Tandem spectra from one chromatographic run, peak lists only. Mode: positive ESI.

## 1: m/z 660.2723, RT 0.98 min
86.058/47 97.029/97 115.040/230 118.087/31 128.107/53 131.059/50 132.105/37 133.050/115 171.082/54 200.128/270 201.132/38 210.111/56 211.060/76 218.141/187 228.121/181 229.072/77 229.123/29 246.135/999 247.137/115 264.143/117 295.089/28 301.146/43 310.123/31 327.148/30 332.171/29 378.172/129 566.968/29 642.258/28

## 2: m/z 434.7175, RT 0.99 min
86.061/720 115.038/294 115.085/730 129.100/355 141.102/756 143.081/396 147.071/304 169.100/325 170.083/396 171.078/553 197.107/684 202.112/603 214.123/639 217.085/330 234.110/360 238.094/375 242.113/375 244.128/882 260.200/497 290.819/294 313.157/999 339.173/426 362.182/467 362.687/340 370.189/299 373.196/314 378.114/411 427.247/902

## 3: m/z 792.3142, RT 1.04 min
84.041/91 97.028/127 113.054/72 174.113/107 184.125/76 218.142/172 228.125/75 246.135/999 247.084/72 247.136/168 264.144/327 270.114/78 297.148/94 311.125/75 319.669/73 346.109/91 359.104/83 378.179/301 385.065/81 448.867/81 460.106/104 510.223/90 583.181/133 622.040/164 622.648/85 643.551/86 690.192/72 766.414/104

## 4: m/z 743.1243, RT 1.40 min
80.057/58 103.056/48 105.068/291 114.084/53 122.095/109 136.063/74 215.136/48 295.158/51 350.974/58 374.148/46 393.962/78 404.226/53 405.494/64 428.208/46 451.049/71 476.889/46 483.219/51 528.252/46 540.006/66 545.967/66 570.233/74 581.221/49 595.199/51 622.032/999 623.035/184 641.078/71 643.131/56 700.704/86

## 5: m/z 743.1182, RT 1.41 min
104.108/26 105.071/322 122.094/55 123.104/31 133.049/39 144.059/34 186.078/37 211.146/30 225.048/28 264.089/34 281.123/31 292.084/27 300.053/28 308.874/27 324.045/30 365.192/34 398.177/28 403.239/29 456.070/35 520.032/34 547.604/42 560.251/26 607.201/30 619.008/26 622.033/999 623.032/175 629.635/27 648.275/27

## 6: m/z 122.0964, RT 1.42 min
77.038/177 79.053/739 80.056/147 81.937/46 95.051/135 96.042/51 96.078/28 103.054/462 105.044/228 105.069/999 106.075/143

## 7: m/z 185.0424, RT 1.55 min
84.079/101 85.082/117 89.943/147 90.944/104 94.063/98 97.969/999 100.936/248 106.944/126 107.059/112 111.075/93 112.029/87 113.968/188 115.960/104 115.986/147 118.916/262 118.942/246 120.081/79 123.011/106 126.962/112 128.940/172 130.931/85 130.966/106 146.998/147 152.059/117 153.956/76 156.944/87 168.045/90 169.909/123

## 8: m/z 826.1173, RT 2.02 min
97.028/26 183.152/45 188.072/330 189.075/29 202.082/25 203.050/29 205.097/142 206.099/31 281.123/24 282.921/30 344.116/32 403.133/32 416.995/38 456.220/24 464.565/28 496.243/27 510.217/24 514.070/24 517.042/24 526.051/27 548.144/43 592.254/33 622.033/999 623.032/100 624.041/64 635.498/28 747.230/24 756.179/33

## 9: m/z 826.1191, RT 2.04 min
188.070/388 189.080/44 205.098/134 206.094/21 280.114/30 621.943/23 622.028/999 623.030/103

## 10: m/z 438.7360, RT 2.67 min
86.095/229 114.090/156 116.068/117 146.059/162 152.976/76 158.097/88 181.132/140 183.149/999 184.150/132 188.072/268 190.077/91 196.071/93 197.135/96 199.183/80 205.093/99 211.144/996 225.096/95 229.158/128 240.032/77 255.170/156 306.128/93 313.034/84 324.230/238 325.239/91 345.180/99 346.064/77 424.160/107 437.234/129

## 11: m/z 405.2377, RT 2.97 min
86.096/999 98.022/220 115.088/235 120.082/980 141.102/415 155.116/259 166.088/356 183.104/175 184.118/156 185.102/134 200.140/622 237.167/125 237.914/116 253.169/612 254.167/268 259.159/184 270.195/165 304.178/129 305.165/266 307.162/158 313.156/222 314.154/141 314.678/367 322.189/134 365.227/130 378.149/118 383.276/129 388.208/178

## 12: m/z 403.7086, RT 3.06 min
86.096/94 98.064/83 103.056/83 120.081/999 121.082/112 141.104/133 154.931/80 155.120/117 166.087/177 169.098/296 170.106/102 183.116/86 188.038/80 193.120/101 195.146/123 199.110/206 213.160/80 217.130/133 227.103/291 245.128/230 251.152/83 270.161/82 285.106/78 300.167/149 312.110/90 316.168/149 351.381/83 364.238/90

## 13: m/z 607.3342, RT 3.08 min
75.894/135 81.046/127 102.057/130 125.069/154 183.149/225 213.162/167 230.112/999 231.120/170 233.125/135 252.137/326 280.932/127 293.183/132 300.130/183 301.081/135 332.163/252 337.223/273 338.223/185 339.200/151 366.227/130 398.740/151 419.157/132 422.178/135 437.272/135 438.161/130 472.215/151 501.206/151 522.071/196 598.672/159

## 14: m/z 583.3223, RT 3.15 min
86.096/999 136.077/179 166.086/222 183.110/465 183.147/210 184.121/141 194.084/193 200.135/336 203.046/141 211.109/400 211.148/629 217.091/148 217.128/229 226.080/172 228.132/558 244.096/586 245.128/143 246.132/181 280.126/141 342.242/255 454.149/131 458.745/136 469.248/186 497.328/131 498.251/157 511.510/143 558.018/248 571.767/134

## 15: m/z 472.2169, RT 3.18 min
82.943/47 103.052/47 120.080/157 130.068/51 166.094/49 190.005/55 209.028/68 228.106/51 273.140/66 275.101/57 284.134/107 284.770/55 317.163/48 326.146/999 328.127/59 330.922/53 340.144/179 349.653/62 354.860/51 359.149/55 375.681/50 376.176/52 388.183/53 388.884/56 398.674/106 412.956/57 422.178/50 472.219/280

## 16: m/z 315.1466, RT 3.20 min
103.054/95 120.082/999 121.084/237 137.060/109 141.961/87 183.138/103 184.946/97 192.135/87 207.045/93 207.967/109 213.068/99 213.102/113 221.097/208 234.904/89 235.096/107 244.093/119 249.106/91 250.103/95 253.106/140 259.104/113 260.092/117 265.957/95 270.073/85 272.040/87 273.093/192 277.113/194 291.114/85 304.674/131

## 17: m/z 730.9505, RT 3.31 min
86.097/291 129.104/191 136.077/167 165.070/175 169.132/999 197.129/615 231.171/342 245.131/201 310.210/183 329.121/143 340.199/172 381.018/180 399.211/183 481.707/196 510.807/217 511.298/246 511.347/193 521.601/170 559.329/339 559.830/262 602.012/201 615.863/265 616.375/419 645.224/193 654.336/164 673.204/146 689.025/193 730.956/729

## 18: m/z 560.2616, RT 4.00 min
153.110/70 172.953/86 178.898/98 215.143/65 228.961/84 239.053/94 240.159/87 286.159/105 292.837/98 295.011/75 315.055/100 328.907/75 329.974/65 336.783/77 341.973/65 371.130/68 374.962/84 377.935/70 405.026/66 443.809/91 444.738/70 462.276/65 506.239/66 507.226/126 540.223/100 557.248/84 558.235/243 560.267/999

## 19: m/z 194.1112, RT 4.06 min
79.053/122 81.072/101 83.085/71 90.903/49 91.053/106 93.068/46 95.084/52 107.048/242 107.090/79 108.047/176 109.102/47 112.976/57 125.916/70 133.099/114 135.043/999 136.047/155 137.055/55 142.953/62 154.943/60 158.031/92 159.115/57 162.077/51 171.045/57 176.092/71 179.924/59 180.959/82 185.044/59 188.931/70

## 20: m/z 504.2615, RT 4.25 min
142.942/42 149.020/30 160.094/28 171.079/30 195.001/28 201.996/35 259.090/31 282.948/26 290.998/24 296.157/33 324.108/30 336.996/35 362.102/24 363.837/38 393.217/31 395.115/37 424.133/25 442.255/42 443.175/31 445.762/26 449.228/28 460.279/52 462.032/24 476.281/27 486.205/24 486.249/91 487.258/34 504.262/999

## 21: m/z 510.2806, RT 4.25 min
135.115/75 152.069/81 184.080/65 192.978/63 194.998/65 220.933/97 228.870/77 236.911/95 268.989/81 271.941/97 274.882/90 299.836/66 321.041/72 324.180/91 328.960/91 333.144/65 334.801/70 341.082/65 348.030/88 355.687/72 355.807/65 356.165/65 411.709/82 416.025/79 417.710/70 456.248/111 474.266/113 510.286/999

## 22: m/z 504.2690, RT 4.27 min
113.964/75 134.058/102 184.147/98 188.018/89 210.910/85 227.102/65 253.193/56 261.837/67 308.207/90 314.973/52 330.123/65 339.173/67 344.779/64 359.061/92 372.879/40 378.931/77 386.765/64 402.081/94 407.820/64 426.994/48 427.742/96 442.274/79 482.261/73 487.262/152 502.312/50 504.268/999

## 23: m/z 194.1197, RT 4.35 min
78.924/82 96.943/96 101.942/117 105.070/92 106.075/105 107.049/559 108.052/69 123.964/73 134.060/133 135.044/999 136.046/186 136.929/151 143.052/57 152.110/87 170.918/69 178.133/112 194.118/167

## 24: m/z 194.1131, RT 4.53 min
97.934/79 103.950/125 104.955/61 107.051/999 108.967/44 109.927/63 113.964/87 134.859/114 135.043/986 136.046/61 148.073/55 148.853/79 149.047/105 156.010/87 160.947/109 161.962/83 175.024/66 187.027/70 188.920/103 189.922/79

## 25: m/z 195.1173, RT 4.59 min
84.961/61 97.990/44 98.984/54 107.049/425 110.927/65 113.961/63 122.971/60 124.112/44 125.017/42 128.964/66 135.043/999 136.050/72 140.021/71 144.072/50 145.901/57 154.070/75 165.055/61 166.872/80 168.951/83 171.972/52 180.908/50 188.926/55

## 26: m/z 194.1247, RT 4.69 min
80.995/113 84.958/70 84.979/55 85.944/117 104.997/97 107.047/604 135.045/999 136.045/101 137.952/111 143.037/66 162.900/92 164.146/80 167.913/80 172.954/80 183.906/76 188.925/72 188.957/90 192.133/105 194.121/310

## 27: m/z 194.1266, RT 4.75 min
77.037/70 79.051/68 90.905/78 93.071/50 101.938/80 105.073/68 107.049/718 124.113/78 132.082/48 133.028/114 133.063/74 135.043/999 136.048/78 141.972/134 150.979/62 152.932/48 162.922/48 188.923/72 194.125/130

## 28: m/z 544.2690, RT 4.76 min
212.915/45 226.254/52 230.890/43 237.062/38 267.025/29 323.046/71 331.082/41 343.101/50 354.856/37 356.993/65 365.029/52 384.113/39 385.009/36 407.168/53 424.906/52 434.984/35 461.711/36 469.004/31 480.907/31 484.266/37 505.206/49 509.279/45 518.127/32 525.182/35 528.255/45 530.224/33 541.258/49 544.271/999

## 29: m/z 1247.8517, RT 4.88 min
355.264/47 373.275/101 374.279/45 426.322/63 427.327/33 431.278/999 432.281/261 433.285/42 449.289/64 450.290/20 632.412/36 632.913/32 817.581/46 818.585/50 839.565/666 840.568/363 841.570/90 855.530/51 856.533/28

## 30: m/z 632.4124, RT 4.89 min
245.152/30 337.256/41 355.264/999 356.267/234 357.269/22 373.275/183 374.278/47 410.254/47 419.264/32 428.267/42 431.280/100 447.244/160 448.247/42 465.252/255 466.256/66 483.261/73

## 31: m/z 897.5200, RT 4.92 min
80.949/83 82.944/65 246.159/35 286.123/35 355.258/121 356.266/44 373.271/54 431.280/190 432.286/118 453.262/173 454.242/44 464.916/46 465.252/98 471.258/51 489.236/999 490.238/398 491.235/618 492.235/187 517.228/34 545.230/39 651.383/47 659.370/51 666.860/35 741.432/39 758.852/36 855.511/128 856.550/86 861.545/87

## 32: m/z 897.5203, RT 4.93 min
266.129/30 355.260/111 392.168/34 431.279/91 432.286/60 446.199/39 450.494/29 450.667/28 453.257/125 465.256/44 489.236/999 490.236/109 491.233/262 492.233/91 545.221/30 548.851/31 564.611/29 580.362/40 617.246/33 624.344/30 651.402/31 660.957/31 675.354/36 679.332/33 748.965/30 856.543/39 861.573/30 862.559/30

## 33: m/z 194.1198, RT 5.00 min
84.961/56 107.022/55 107.050/358 108.048/35 113.964/26 120.073/45 135.044/999 136.045/117 168.950/41 170.916/41 172.947/47 194.120/96

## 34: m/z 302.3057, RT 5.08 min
88.073/21 95.082/23 101.021/23 102.089/40 106.085/156 155.084/36 158.079/16 176.895/21 177.969/24 178.934/17 190.916/16 203.915/29 216.066/31 217.822/20 218.156/24 221.018/16 222.819/19 237.026/32 240.263/20 241.279/20 257.025/32 258.282/40 262.249/26 262.900/30 284.297/117 285.007/26 285.304/24 302.307/999

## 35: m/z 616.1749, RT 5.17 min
80.948/204 118.006/220 172.854/246 184.783/314 207.958/230 211.869/209 243.070/272 248.965/371 290.938/220 300.946/209 329.971/298 331.952/377 332.919/230 349.964/214 354.816/241 393.973/356 395.973/241 411.915/204 411.962/230 462.858/225 475.994/471 476.075/230 477.992/534 511.244/214 540.004/523 557.163/387 602.016/303 616.180/999

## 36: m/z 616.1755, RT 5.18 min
189.944/187 195.872/225 253.134/198 289.949/297 292.936/210 308.944/183 309.952/320 329.958/244 330.856/187 349.963/221 364.779/183 375.865/233 385.978/214 393.965/343 406.112/179 415.972/378 455.043/217 455.100/179 455.983/370 475.986/587 477.988/465 495.997/366 498.140/210 540.010/999 557.165/667 558.014/614 558.164/263 616.170/541

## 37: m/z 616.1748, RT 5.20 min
117.996/273 229.039/222 246.950/208 271.013/291 286.844/236 290.929/412 309.950/291 317.807/291 319.933/204 322.858/222 329.953/245 351.965/624 371.968/305 385.862/199 393.968/513 409.961/204 420.293/199 431.988/231 475.984/245 477.985/254 489.248/278 514.679/273 528.818/213 539.997/800 557.159/462 558.013/282 571.768/305 616.178/999

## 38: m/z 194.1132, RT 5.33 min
80.947/65 90.902/57 90.945/36 103.958/46 105.068/103 107.047/361 109.065/33 116.970/57 133.928/44 135.045/999 136.049/116 139.011/62 148.080/82 153.026/40 154.938/52 168.909/53 169.924/56 170.942/53 179.073/54 180.917/52 186.934/67 188.921/73 194.114/47

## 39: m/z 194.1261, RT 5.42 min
82.935/73 84.938/42 85.947/78 85.965/73 92.901/158 98.060/76 107.048/732 108.051/207 109.958/79 113.909/65 125.987/66 132.970/139 135.044/999 136.045/129 140.993/61 153.084/94 154.942/71 164.059/74 170.912/50 174.955/79 187.063/68 188.922/89

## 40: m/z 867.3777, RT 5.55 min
80.951/127 140.957/75 188.923/127 225.156/84 245.126/118 282.148/127 285.064/121 292.989/84 318.219/107 326.845/75 364.965/73 376.979/125 390.147/75 402.156/102 453.173/999 454.170/323 454.233/86 455.166/93 456.825/112 471.159/107 480.928/71 557.820/86 619.546/107 622.034/123 628.704/148 668.034/89 751.008/86 751.872/71

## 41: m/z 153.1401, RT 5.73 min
91.898/71 92.899/136 96.081/138 107.070/69 111.091/86 118.920/88 119.969/65 125.105/44 127.090/69 153.139/999

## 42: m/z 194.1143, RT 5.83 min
79.053/142 84.935/53 84.958/110 92.901/65 100.931/83 105.072/71 107.050/167 135.043/999 135.906/81 136.049/236 141.968/83 143.974/94 153.107/61 154.076/73 157.894/79 163.054/102 166.870/87 170.948/69 174.909/49 185.930/51 188.925/69

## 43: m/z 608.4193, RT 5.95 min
167.106/28 207.140/35 215.180/22 221.155/26 247.171/25 289.220/21 321.257/24 339.270/50 357.279/999 358.283/228 359.286/39 403.266/37 412.274/68 412.771/22 421.789/21 431.245/114 432.250/30 449.258/197 450.259/61 467.268/99 468.274/33

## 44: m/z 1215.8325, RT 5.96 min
431.255/60 437.267/36 627.399/25 823.539/999 824.542/508 825.545/128 826.544/47 829.556/49 830.562/23

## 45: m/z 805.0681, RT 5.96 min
357.278/81 413.264/21 415.282/999 416.285/212 417.288/26 433.293/186 434.294/37 608.419/53 608.918/29

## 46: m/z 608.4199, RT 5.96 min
81.072/34 93.070/28 193.123/44 195.139/68 209.156/45 215.178/24 221.156/24 247.164/25 261.186/26 275.206/36 339.271/46 357.278/999 358.280/280 359.282/36 394.262/37 403.267/30 403.779/28 412.276/46 412.773/36 413.236/40 431.251/131 432.248/28 449.254/199 450.260/75 451.263/29 467.267/141 468.277/70 590.920/25

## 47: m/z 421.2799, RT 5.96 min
135.118/84 152.893/79 159.118/103 163.151/117 184.073/112 195.138/123 203.179/84 204.184/99 215.180/99 217.175/108 221.152/119 229.161/79 243.156/90 325.221/99 326.684/79 331.214/81 338.165/103 339.280/92 340.206/136 357.277/999 358.290/209 361.137/108 370.144/88 393.173/97 408.171/79 409.203/112 411.192/411 416.212/81

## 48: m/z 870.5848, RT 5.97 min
142.025/36 155.010/22 163.154/22 167.918/23 215.994/21 216.064/39 306.282/57 337.273/845 338.278/141 415.277/22 417.249/42 418.242/22 422.179/26 437.266/41 448.172/26 460.281/281 461.288/55 473.234/33 475.233/79 476.236/26 478.293/999 479.297/222 483.198/20 635.382/23 640.360/32

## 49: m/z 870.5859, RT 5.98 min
82.945/91 155.011/38 161.140/42 216.068/59 306.277/57 337.276/999 338.278/200 339.278/41 357.273/73 437.270/38 447.179/33 460.292/109 461.289/79 462.235/36 462.291/57 471.234/33 473.242/55 474.247/79 475.242/184 475.809/68 478.292/829 479.297/250 480.234/80 483.234/34 618.895/36 627.387/58 635.379/58 821.503/33

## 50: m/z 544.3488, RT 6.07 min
80.947/77 81.068/47 85.103/42 97.064/46 104.108/364 105.112/50 108.043/37 121.104/38 124.999/41 146.982/264 184.071/184 240.058/47 271.016/38 285.001/37 337.268/100 348.334/38 369.159/38 409.161/47 415.284/62 425.812/39 430.230/41 439.221/130 483.250/999 484.242/138 485.249/75 494.221/57 507.208/53 542.325/115

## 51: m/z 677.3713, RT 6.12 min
115.963/105 186.871/88 203.011/102 210.883/110 229.033/85 243.025/80 321.957/110 342.042/88 351.827/93 431.238/90 458.652/105 480.885/73 486.795/100 504.043/80 515.308/112 522.143/90 524.019/122 532.868/122 533.936/88 561.820/95 619.795/76 621.706/88 628.123/119 631.562/88 658.212/85 660.188/76 675.264/119 677.374/999

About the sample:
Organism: Fusobacterium nucleatum
MS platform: maXis
Method: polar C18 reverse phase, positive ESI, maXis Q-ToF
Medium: fecal culture medium with bile salts
Time: 72 h anaerobic incubation
Material: bacterial culture
Extract: methanol
Strain: Fusobacterium nucleatum subsp. polymorphum F0401
Study: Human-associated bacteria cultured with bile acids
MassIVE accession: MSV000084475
